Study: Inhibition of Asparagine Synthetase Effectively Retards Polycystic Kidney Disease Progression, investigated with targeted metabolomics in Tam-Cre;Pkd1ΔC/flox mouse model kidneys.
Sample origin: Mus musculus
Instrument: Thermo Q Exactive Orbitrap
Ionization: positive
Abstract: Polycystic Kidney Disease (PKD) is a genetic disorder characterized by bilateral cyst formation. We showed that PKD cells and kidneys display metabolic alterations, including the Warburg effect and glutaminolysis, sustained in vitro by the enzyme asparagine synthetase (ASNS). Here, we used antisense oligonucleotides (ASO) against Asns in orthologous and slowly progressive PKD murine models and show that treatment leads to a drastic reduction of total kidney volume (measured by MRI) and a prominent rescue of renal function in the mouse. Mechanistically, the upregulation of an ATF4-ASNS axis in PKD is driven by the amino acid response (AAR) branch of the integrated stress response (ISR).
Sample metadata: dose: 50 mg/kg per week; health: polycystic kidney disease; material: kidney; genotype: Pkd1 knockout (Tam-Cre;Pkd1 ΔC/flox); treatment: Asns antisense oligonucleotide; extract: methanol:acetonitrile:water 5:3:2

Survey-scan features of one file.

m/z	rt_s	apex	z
111.020	212	4.4e5	-
110.522	212	1.3e5	-
194.140	212	1.5e5	-
219.135	212	4.7e4	-
594.494	213	9.3e4	-
430.381	214	1.3e5	1
568.478	214	5.0e4	-
685.436	214	2.8e5	1
680.480	214	1.9e5	1
663.454	214	1.3e5	1
480.309	214	1.2e5	-
706.496	214	1.2e5	1
708.512	214	1.1e5	-
762.507	214	1.1e5	-
485.381	214	1.0e5	-
816.589	214	9.7e4	-
429.373	214	7.3e4	-
776.233	214	6.6e4	-
742.497	214	5.3e4	-
480.426	214	8.5e4	-
922.771	214	5.7e4	1
529.408	214	4.7e4	-
524.452	214	4.8e4	-
175.098	215	1.3e5	-
110.522	215	1.1e5	-
126.103	216	7.3e5	-
130.134	216	5.3e4	-
140.082	217	1.4e6	1
163.098	217	9.3e5	-
129.066	217	2.3e5	-
124.051	217	8.0e4	-
110.522	218	9.7e4	-
371.358	218	8.9e4	-
927.726	218	5.3e4	-
841.592	219	9.1e4	1
812.557	219	7.6e4	1
545.343	219	7.6e4	-
81.046	219	6.0e4	-
202.078	220	8.5e5	-
144.982	220	4.9e5	-
